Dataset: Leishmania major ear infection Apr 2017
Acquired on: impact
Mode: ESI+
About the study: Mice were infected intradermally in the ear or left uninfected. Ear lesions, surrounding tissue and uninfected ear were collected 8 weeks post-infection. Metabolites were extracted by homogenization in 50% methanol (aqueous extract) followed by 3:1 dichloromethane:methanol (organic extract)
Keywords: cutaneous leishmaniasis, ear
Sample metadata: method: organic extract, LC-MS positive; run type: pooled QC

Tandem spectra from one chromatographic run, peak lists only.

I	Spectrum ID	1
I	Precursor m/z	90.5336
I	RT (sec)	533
Product m/z	INTENSITY
88.028	1000
87.037	258
87.011	791
84.980	323
84.951	403
//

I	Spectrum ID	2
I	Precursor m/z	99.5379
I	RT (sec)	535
Product m/z	INTENSITY
98.018	93
97.084	114
97.035	382
97.015	1000
96.018	479
92.956	193
90.953	425
88.030	175
88.010	354
87.012	743
76.941	150
76.006	118
//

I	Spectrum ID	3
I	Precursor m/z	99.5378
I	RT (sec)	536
Product m/z	INTENSITY
98.014	104
97.020	545
96.017	752
94.015	158
92.949	149
90.954	833
89.012	144
88.031	509
88.012	1000
87.010	743
86.025	81
79.026	401
79.006	203
//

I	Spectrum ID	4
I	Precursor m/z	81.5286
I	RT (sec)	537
Product m/z	INTENSITY
79.025	179
77.023	41
76.523	1000
//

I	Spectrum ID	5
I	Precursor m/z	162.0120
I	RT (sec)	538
Product m/z	INTENSITY
144.893	116
143.004	176
138.959	226
125.952	90
120.984	136
118.961	95
117.974	95
116.978	136
115.956	90
110.958	55
102.954	101
96.946	95
93.959	126
84.967	1000
//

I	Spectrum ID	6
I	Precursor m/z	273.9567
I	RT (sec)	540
Product m/z	INTENSITY
269.923	146
260.930	135
250.930	164
249.907	193
248.945	124
245.176	120
238.923	175
234.953	371
224.957	124
214.894	109
210.954	218
199.936	113
180.933	116
176.949	124
174.906	167
164.915	113
147.896	109
84.967	1000
//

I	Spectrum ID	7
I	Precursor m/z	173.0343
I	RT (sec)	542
Product m/z	INTENSITY
150.019	571
132.010	271
131.981	142
128.944	123
127.005	309
125.967	157
125.009	130
122.025	1000
117.021	142
113.972	142
108.994	176
107.955	136
104.012	287
99.011	491
97.973	123
84.967	241
81.000	210
79.000	127
//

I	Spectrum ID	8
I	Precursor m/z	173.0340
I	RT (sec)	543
Product m/z	INTENSITY
150.019	384
133.936	103
132.008	572
127.009	144
122.025	908
118.990	125
109.948	133
107.960	188
106.998	133
101.005	111
99.011	683
97.974	114
97.013	343
90.911	140
89.947	103
84.968	1000
81.003	122
78.999	122
//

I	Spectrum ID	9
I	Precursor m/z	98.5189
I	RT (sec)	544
Product m/z	INTENSITY
97.014	132
96.016	1000
90.954	99
88.034	66
87.109	63
87.012	469
86.026	46
78.007	76
//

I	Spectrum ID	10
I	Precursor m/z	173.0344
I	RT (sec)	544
Product m/z	INTENSITY
150.021	147
148.982	245
145.015	106
138.996	82
132.006	237
127.003	175
125.967	82
122.953	93
122.025	1000
108.968	77
104.016	129
99.010	649
97.016	219
89.950	126
88.021	121
84.967	448
81.003	113
79.003	103
//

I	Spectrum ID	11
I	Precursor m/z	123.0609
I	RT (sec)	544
Product m/z	INTENSITY
123.060	639
120.971	109
117.964	214
115.946	88
113.971	76
105.078	97
99.955	1000
97.035	134
97.011	160
96.037	92
90.954	344
88.030	231
84.967	193
82.024	151
81.008	172
80.058	412
79.008	118
78.044	172
//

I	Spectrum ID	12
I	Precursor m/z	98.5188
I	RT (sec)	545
Product m/z	INTENSITY
97.015	213
96.016	1000
95.016	114
90.955	356
88.958	41
88.018	110
87.011	955
75.004	43
//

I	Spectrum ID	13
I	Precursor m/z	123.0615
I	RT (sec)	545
Product m/z	INTENSITY
123.059	1000
117.967	194
116.977	93
114.974	83
113.969	134
108.965	116
102.975	227
99.954	833
97.035	343
97.017	213
96.052	144
90.956	611
88.028	250
84.969	162
80.937	69
80.058	486
79.007	102
78.031	111
//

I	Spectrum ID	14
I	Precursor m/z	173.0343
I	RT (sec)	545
Product m/z	INTENSITY
150.018	784
148.983	171
139.005	123
137.990	134
132.911	110
132.009	250
127.006	127
122.025	1000
118.988	168
108.992	110
107.955	158
104.015	110
99.010	675
97.012	339
90.913	168
88.021	312
84.967	253
79.005	147
//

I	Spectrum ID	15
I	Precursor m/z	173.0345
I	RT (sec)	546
Product m/z	INTENSITY
150.021	711
149.027	94
145.015	159
133.930	120
132.010	526
131.979	120
131.937	140
122.024	1000
120.987	94
117.018	195
108.980	104
104.016	351
99.010	237
97.015	325
88.019	153
84.965	305
80.999	153
79.004	162
//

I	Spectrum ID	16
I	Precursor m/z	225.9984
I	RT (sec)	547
Product m/z	INTENSITY
184.973	268
178.985	186
174.989	454
174.908	238
154.968	156
145.932	160
136.959	171
118.974	178
118.946	182
117.984	268
116.976	1000
115.984	201
114.976	175
108.965	186
102.962	349
101.957	160
90.956	342
84.967	197
//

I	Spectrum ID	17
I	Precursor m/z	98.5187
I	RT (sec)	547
Product m/z	INTENSITY
97.018	205
96.016	706
95.017	95
90.953	264
88.959	55
88.030	112
87.012	1000
84.010	150
80.982	40
78.007	89
//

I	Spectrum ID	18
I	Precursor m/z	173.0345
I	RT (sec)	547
Product m/z	INTENSITY
167.031	146
151.942	140
151.015	104
150.017	570
148.982	207
132.009	396
130.970	162
127.000	116
126.973	189
122.024	1000
118.990	159
112.967	189
104.014	305
99.009	521
97.013	317
88.019	134
84.966	186
79.005	290
//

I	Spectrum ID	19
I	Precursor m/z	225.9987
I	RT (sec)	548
Product m/z	INTENSITY
203.942	219
202.985	177
184.977	630
181.954	185
174.989	1000
156.982	219
136.961	374
128.954	168
126.949	139
120.987	134
120.952	164
118.949	302
117.984	508
116.978	307
102.977	181
101.965	177
90.955	559
84.965	193
//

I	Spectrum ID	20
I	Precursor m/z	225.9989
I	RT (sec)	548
Product m/z	INTENSITY
200.955	130
189.958	106
184.973	281
179.137	106
178.953	120
174.990	1000
158.979	164
156.979	178
136.957	219
131.980	113
127.977	130
119.982	332
118.949	202
116.981	247
90.955	164
88.959	110
84.966	205
74.960	103
//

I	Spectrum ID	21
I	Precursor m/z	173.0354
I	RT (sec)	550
Product m/z	INTENSITY
150.021	542
147.002	94
145.011	114
132.008	208
127.004	197
122.025	1000
117.017	225
115.966	94
108.990	247
104.014	244
99.009	645
97.014	253
94.966	94
90.910	117
88.021	217
84.965	236
81.003	306
79.004	161
//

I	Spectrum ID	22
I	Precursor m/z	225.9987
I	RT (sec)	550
Product m/z	INTENSITY
196.995	98
184.975	405
175.989	104
174.989	1000
160.967	98
156.980	250
148.969	124
136.960	348
135.953	213
118.950	296
117.986	130
116.977	275
114.978	154
108.964	111
107.957	141
90.955	243
89.946	102
84.966	183
//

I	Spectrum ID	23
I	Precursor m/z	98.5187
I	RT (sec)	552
Product m/z	INTENSITY
97.018	47
96.017	588
95.019	135
93.017	45
92.960	49
90.954	278
87.011	1000
86.024	55
84.010	49
83.055	49
//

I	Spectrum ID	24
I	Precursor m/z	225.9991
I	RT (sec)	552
Product m/z	INTENSITY
203.943	157
188.959	103
184.976	422
178.984	270
176.987	130
174.988	1000
166.963	196
163.946	169
158.996	191
156.978	110
136.958	238
118.971	115
118.951	145
116.978	179
114.977	108
108.965	103
97.976	167
84.968	110
//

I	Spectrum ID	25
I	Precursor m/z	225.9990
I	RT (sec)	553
Product m/z	INTENSITY
202.979	131
185.964	134
184.974	610
181.956	174
176.991	295
174.989	1000
163.947	157
160.972	125
158.996	216
156.981	246
153.964	321
142.970	128
136.956	190
118.966	229
118.948	462
113.969	262
108.964	216
97.977	144
//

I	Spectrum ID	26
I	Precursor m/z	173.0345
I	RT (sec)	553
Product m/z	INTENSITY
150.018	591
148.979	146
132.004	328
127.004	266
125.963	185
122.027	1000
117.022	227
108.993	234
107.957	370
107.000	162
104.015	149
99.010	727
97.013	172
90.911	156
89.948	182
84.967	214
81.000	159
79.004	230
//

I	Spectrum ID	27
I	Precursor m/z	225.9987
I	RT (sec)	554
Product m/z	INTENSITY
184.972	218
181.955	151
178.986	125
176.981	212
174.989	1000
167.923	111
166.965	130
163.945	164
131.973	109
128.944	167
119.958	143
118.947	340
116.977	218
113.970	212
107.959	125
97.972	133
90.956	417
74.960	103
//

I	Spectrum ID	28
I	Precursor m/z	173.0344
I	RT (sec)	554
Product m/z	INTENSITY
150.017	182
133.008	118
132.009	274
130.968	109
127.002	258
125.964	199
125.007	123
122.025	1000
120.031	121
117.019	116
108.991	99
104.014	241
99.010	468
97.016	106
89.947	121
88.021	147
80.999	218
74.940	137
//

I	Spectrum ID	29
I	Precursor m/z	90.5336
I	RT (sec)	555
Product m/z	INTENSITY
88.028	350
87.011	1000
79.023	226
//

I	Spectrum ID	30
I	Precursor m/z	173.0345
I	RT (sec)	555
Product m/z	INTENSITY
170.965	160
151.023	207
150.020	625
145.044	120
140.980	167
132.006	331
127.003	320
125.969	371
125.008	236
123.052	109
122.028	1000
108.994	171
99.009	847
97.014	527
89.951	113
84.968	273
80.998	149
79.005	338
//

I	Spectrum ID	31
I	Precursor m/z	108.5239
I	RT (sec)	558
Product m/z	INTENSITY
106.966	73
104.027	55
99.954	69
97.016	136
96.017	835
95.021	210
93.016	99
90.956	46
88.013	65
87.011	1000
86.990	40
86.015	128
84.012	266
79.005	52
//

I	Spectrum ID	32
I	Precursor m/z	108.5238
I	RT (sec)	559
Product m/z	INTENSITY
106.020	135
105.021	147
104.025	53
99.955	63
97.017	80
96.015	684
95.017	98
95.001	80
93.028	61
90.954	90
90.928	51
87.011	1000
85.009	61
84.009	47
78.005	133
75.005	122
//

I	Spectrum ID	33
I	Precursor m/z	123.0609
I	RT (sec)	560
Product m/z	INTENSITY
123.062	1000
117.961	108
116.963	82
106.033	93
100.948	65
99.957	405
99.010	197
97.014	219
96.048	168
90.997	122
90.956	172
80.057	409
78.041	154
//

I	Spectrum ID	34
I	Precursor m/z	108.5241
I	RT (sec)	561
Product m/z	INTENSITY
106.022	64
105.023	255
104.998	94
104.001	82
99.937	100
98.019	112
97.016	79
96.036	200
96.016	1000
95.018	148
93.014	82
91.103	109
90.958	185
87.012	879
86.013	103
84.006	91
81.073	76
78.006	170
//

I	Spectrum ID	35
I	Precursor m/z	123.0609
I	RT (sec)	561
Product m/z	INTENSITY
123.061	736
119.010	50
118.017	52
116.978	47
108.965	159
106.025	49
105.064	50
103.061	49
99.953	303
97.057	49
97.035	165
97.017	47
96.048	58
90.955	74
89.945	89
88.031	113
80.057	1000
79.049	101
//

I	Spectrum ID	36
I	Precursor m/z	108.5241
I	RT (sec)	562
Product m/z	INTENSITY
106.021	70
99.956	92
96.016	1000
95.022	100
93.015	66
89.958	66
87.011	937
86.013	70
85.014	68
84.015	80
75.005	70
//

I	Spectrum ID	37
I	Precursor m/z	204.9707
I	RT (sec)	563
Product m/z	INTENSITY
198.974	147
184.970	300
165.926	92
163.052	97
162.099	101
156.979	147
138.997	189
133.015	92
131.983	124
131.008	152
130.961	115
121.018	129
118.980	129
118.950	111
102.968	115
89.946	97
84.967	1000
79.008	161
//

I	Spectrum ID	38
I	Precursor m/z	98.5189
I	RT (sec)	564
Product m/z	INTENSITY
97.017	50
97.003	72
96.017	874
95.022	107
90.954	630
87.012	1000
86.988	76
86.013	45
85.009	70
84.011	70
78.009	60
76.944	54
//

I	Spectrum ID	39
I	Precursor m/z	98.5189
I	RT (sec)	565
Product m/z	INTENSITY
96.015	892
95.986	75
90.954	503
89.016	71
88.032	63
87.011	1000
81.966	41
80.005	69
78.007	114
75.006	71
74.947	59
//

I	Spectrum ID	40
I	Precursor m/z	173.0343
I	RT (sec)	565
Product m/z	INTENSITY
152.957	232
150.021	460
148.985	219
132.004	211
130.969	207
127.005	388
122.026	1000
117.020	198
107.959	380
104.015	236
99.010	831
97.014	207
90.956	169
89.948	414
84.967	586
83.939	139
83.030	143
81.000	274
//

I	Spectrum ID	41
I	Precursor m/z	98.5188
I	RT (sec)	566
Product m/z	INTENSITY
97.004	59
96.016	1000
95.019	92
90.955	147
88.033	70
87.010	708
86.016	48
84.013	80
//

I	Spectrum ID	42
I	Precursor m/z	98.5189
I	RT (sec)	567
Product m/z	INTENSITY
97.012	119
96.016	994
90.954	603
90.025	84
88.013	145
87.010	1000
86.023	110
84.954	41
83.007	101
82.073	46
79.029	72
78.007	81
74.945	81
//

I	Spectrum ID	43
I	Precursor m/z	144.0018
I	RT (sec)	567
Product m/z	INTENSITY
144.006	129
131.965	90
123.028	125
122.025	330
117.019	100
115.975	118
114.035	82
104.015	86
102.979	151
102.956	86
99.008	179
97.014	728
93.076	86
91.954	79
89.001	86
84.968	1000
79.007	179
74.945	108
//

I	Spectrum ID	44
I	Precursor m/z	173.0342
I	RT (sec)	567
Product m/z	INTENSITY
150.020	550
148.980	201
145.012	144
132.010	234
130.972	191
125.965	442
122.026	1000
108.991	187
108.955	147
104.011	155
102.974	137
99.010	550
90.954	119
90.907	259
89.948	317
85.950	122
84.968	288
80.999	173
//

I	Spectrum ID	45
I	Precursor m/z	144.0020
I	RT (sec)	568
Product m/z	INTENSITY
133.989	116
124.978	93
122.071	96
122.023	546
121.971	379
120.030	167
119.024	116
118.968	122
116.978	158
104.013	248
100.122	129
99.010	254
97.017	241
89.997	122
89.969	96
88.999	235
84.967	1000
79.002	366
//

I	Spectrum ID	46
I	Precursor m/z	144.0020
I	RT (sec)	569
Product m/z	INTENSITY
138.980	76
133.985	175
122.023	237
121.971	458
119.026	116
116.986	153
115.972	76
114.977	82
111.036	79
104.016	138
102.975	133
102.020	124
99.008	285
98.100	82
97.014	387
90.955	96
84.966	1000
79.005	172
//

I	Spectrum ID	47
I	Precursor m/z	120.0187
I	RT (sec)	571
Product m/z	INTENSITY
115.012	54
103.966	81
97.002	1000
96.949	54
95.029	119
90.954	105
80.993	71
79.004	230
78.994	166
//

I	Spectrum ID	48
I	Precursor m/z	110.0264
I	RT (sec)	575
Product m/z	INTENSITY
106.019	42
105.022	89
99.956	58
97.017	51
96.016	714
95.021	45
90.955	64
88.010	44
87.012	1000
78.007	94
//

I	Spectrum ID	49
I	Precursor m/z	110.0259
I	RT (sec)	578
Product m/z	INTENSITY
106.022	72
105.021	75
99.954	103
97.018	75
96.016	889
90.954	97
87.011	1000
78.007	61
//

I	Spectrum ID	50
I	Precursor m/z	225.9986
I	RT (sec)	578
Product m/z	INTENSITY
203.943	203
188.946	137
184.974	589
180.955	124
174.990	1000
163.944	321
158.993	132
156.976	232
154.968	142
136.956	155
131.982	213
128.956	192
118.947	429
116.980	129
113.970	189
107.956	126
97.973	195
90.953	126
//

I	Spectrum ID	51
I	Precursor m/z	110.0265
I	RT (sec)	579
Product m/z	INTENSITY
106.020	52
105.021	132
99.956	84
97.016	53
96.016	934
90.954	93
87.011	1000
86.014	44
78.007	121
//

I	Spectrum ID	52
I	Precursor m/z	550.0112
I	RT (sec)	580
Product m/z	INTENSITY
545.944	245
501.291	159
479.706	155
463.793	150
462.756	335
446.298	180
435.867	167
373.888	163
277.923	150
247.934	429
245.938	189
216.956	150
187.959	167
133.974	1000
116.964	172
115.966	391
95.017	305
90.955	227
//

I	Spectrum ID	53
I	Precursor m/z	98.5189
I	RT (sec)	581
Product m/z	INTENSITY
97.019	67
96.016	1000
90.955	316
87.012	409
78.007	180
//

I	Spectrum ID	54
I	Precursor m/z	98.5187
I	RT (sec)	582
Product m/z	INTENSITY
96.101	42
96.016	870
93.965	47
90.955	56
87.012	1000
86.983	83
86.014	148
//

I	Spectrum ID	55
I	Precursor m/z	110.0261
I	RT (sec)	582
Product m/z	INTENSITY
105.021	72
99.955	83
97.017	49
96.016	806
95.019	52
90.954	94
87.011	1000
78.007	62
//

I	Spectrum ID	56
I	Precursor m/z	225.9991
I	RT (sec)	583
Product m/z	INTENSITY
184.974	888
181.960	208
174.991	1000
166.966	196
163.944	302
156.978	252
146.967	171
138.969	192
136.958	399
131.982	325
119.955	156
118.949	399
116.979	385
114.973	164
113.969	505
97.974	173
90.954	399
74.961	152
//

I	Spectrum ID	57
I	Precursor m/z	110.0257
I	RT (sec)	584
Product m/z	INTENSITY
105.021	47
99.954	65
96.016	973
95.019	79
90.954	40
87.011	1000
78.006	57
//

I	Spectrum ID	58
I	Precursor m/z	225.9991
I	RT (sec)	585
Product m/z	INTENSITY
203.942	131
184.975	371
176.983	113
175.989	108
174.989	1000
163.946	99
156.977	175
136.956	316
135.950	118
131.980	133
128.949	111
118.948	239
116.981	134
113.970	189
108.962	104
90.955	290
84.965	111
74.959	97
//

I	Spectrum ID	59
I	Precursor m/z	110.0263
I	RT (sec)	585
Product m/z	INTENSITY
105.021	96
97.016	49
96.016	731
90.954	49
87.011	1000
//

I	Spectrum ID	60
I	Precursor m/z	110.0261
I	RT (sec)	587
Product m/z	INTENSITY
106.020	46
105.019	42
99.955	60
96.016	700
95.020	42
90.954	78
87.011	1000
86.015	56
78.007	72
//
